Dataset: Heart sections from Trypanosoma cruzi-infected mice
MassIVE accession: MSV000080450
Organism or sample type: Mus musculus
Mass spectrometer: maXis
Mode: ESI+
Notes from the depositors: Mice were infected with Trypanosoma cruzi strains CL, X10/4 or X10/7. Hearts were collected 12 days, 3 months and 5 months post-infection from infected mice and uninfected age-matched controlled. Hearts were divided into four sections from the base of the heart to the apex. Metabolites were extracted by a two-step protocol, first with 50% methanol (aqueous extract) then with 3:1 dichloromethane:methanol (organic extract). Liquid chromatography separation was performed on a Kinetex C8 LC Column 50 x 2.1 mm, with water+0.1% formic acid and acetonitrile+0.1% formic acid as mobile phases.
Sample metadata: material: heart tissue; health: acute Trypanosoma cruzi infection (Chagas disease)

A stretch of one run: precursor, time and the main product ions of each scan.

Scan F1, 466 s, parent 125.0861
# mass/charge | Int.
83.059 | 100
97.071 | 29
101.074 | 31
107.069 | 26
108.932 | 13
125.087 | 29

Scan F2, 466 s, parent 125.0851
# mass/charge | Int.
81.053 | 8
83.060 | 100
84.063 | 5
96.043 | 11
107.062 | 27
125.086 | 53

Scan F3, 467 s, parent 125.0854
# mass/charge | Int.
79.054 | 3
83.062 | 100
84.058 | 25
110.085 | 8
125.086 | 58

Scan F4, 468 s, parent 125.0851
# mass/charge | Int.
79.035 | 14
83.061 | 100
97.045 | 16
99.122 | 13
107.068 | 22
125.088 | 31

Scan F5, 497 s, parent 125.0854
# mass/charge | Int.
81.051 | 64
83.060 | 85
84.059 | 32
95.064 | 28
107.059 | 72
125.086 | 100

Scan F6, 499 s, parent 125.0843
# mass/charge | Int.
83.061 | 64
84.045 | 15
96.040 | 10
96.079 | 30
107.058 | 27
111.851 | 8
125.086 | 100

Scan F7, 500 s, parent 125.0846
# mass/charge | Int.
81.054 | 38
82.064 | 17
83.061 | 100
84.059 | 35
107.062 | 95
125.085 | 89

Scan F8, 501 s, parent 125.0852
# mass/charge | Int.
83.060 | 100
84.043 | 21
84.055 | 16
92.038 | 11
97.074 | 12
105.047 | 17
107.061 | 17

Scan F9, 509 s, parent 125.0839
# mass/charge | Int.
80.049 | 16
83.061 | 100
84.062 | 11
92.039 | 9
109.046 | 8
125.085 | 42

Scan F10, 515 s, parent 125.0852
# mass/charge | Int.
83.060 | 100
84.043 | 17
84.057 | 26
107.056 | 13
108.078 | 10
125.088 | 91

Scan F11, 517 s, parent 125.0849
# mass/charge | Int.
83.060 | 100
84.058 | 14
85.040 | 14
107.061 | 9
108.067 | 13
125.085 | 73

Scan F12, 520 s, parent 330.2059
# mass/charge | Int.
82.065 | 29
83.060 | 100
84.064 | 24
91.053 | 13
94.067 | 17
107.062 | 31
109.072 | 12
109.099 | 21
124.086 | 58
148.086 | 13
154.043 | 14
165.111 | 22
166.100 | 32
166.161 | 5
185.103 | 8
189.071 | 13
230.140 | 12
231.141 | 14
289.180 | 14

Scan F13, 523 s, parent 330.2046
# mass/charge | Int.
79.055 | 10
83.059 | 15
84.063 | 8
85.048 | 10
107.059 | 9
109.060 | 10
124.088 | 100
125.070 | 9
148.088 | 54
149.081 | 5
155.992 | 9
165.115 | 39
166.113 | 9
191.161 | 14
200.084 | 6
207.126 | 9
209.843 | 3
230.141 | 21
270.109 | 6
318.119 | 5

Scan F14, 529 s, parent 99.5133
# mass/charge | Int.
74.938 | 13
85.089 | 3
86.011 | 9
88.006 | 12
92.949 | 15
94.946 | 14
97.011 | 100
97.104 | 4
98.009 | 5

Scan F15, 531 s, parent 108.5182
# mass/charge | Int.
74.941 | 13
83.057 | 11
84.004 | 14
88.005 | 30
89.906 | 10
92.949 | 10
93.954 | 13
97.011 | 72
98.007 | 25
106.016 | 100

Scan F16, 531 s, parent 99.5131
# mass/charge | Int.
88.004 | 13
92.947 | 22
97.009 | 100
98.008 | 14

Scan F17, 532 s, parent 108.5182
# mass/charge | Int.
74.940 | 37
88.003 | 18
93.006 | 17
94.011 | 17
97.009 | 100
98.015 | 14
102.958 | 35
103.947 | 8
106.017 | 98

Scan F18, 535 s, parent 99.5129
# mass/charge | Int.
74.938 | 10
87.004 | 8
88.005 | 38
89.004 | 6
92.947 | 10
96.011 | 12
97.010 | 100
97.077 | 3
98.010 | 11

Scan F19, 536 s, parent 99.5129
# mass/charge | Int.
76.942 | 12
82.997 | 9
84.006 | 9
88.006 | 59
92.952 | 6
93.948 | 7
94.130 | 9
97.011 | 100
98.008 | 18

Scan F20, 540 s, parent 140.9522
# mass/charge | Int.
74.954 | 20
80.928 | 10
83.928 | 21
85.946 | 100
86.948 | 11
87.934 | 12
90.951 | 29
92.951 | 16
93.957 | 15
98.941 | 16
100.924 | 14
102.948 | 13
103.957 | 88
105.045 | 10
108.960 | 23
110.065 | 8
116.973 | 59
117.935 | 44
118.943 | 47
118.969 | 57
119.951 | 48
121.967 | 44
126.971 | 40
134.014 | 8
135.946 | 17
137.958 | 18
139.007 | 9
140.952 | 34

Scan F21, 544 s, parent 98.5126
# mass/charge | Int.
77.997 | 18
84.002 | 46
87.005 | 64
88.007 | 29
90.946 | 40
96.010 | 100

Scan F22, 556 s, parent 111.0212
# mass/charge | Int.
74.936 | 7
78.999 | 16
87.005 | 60
88.004 | 11
88.024 | 15
93.108 | 16
96.010 | 100
97.010 | 77
97.027 | 10
99.946 | 12
102.959 | 10
106.014 | 56
107.013 | 18
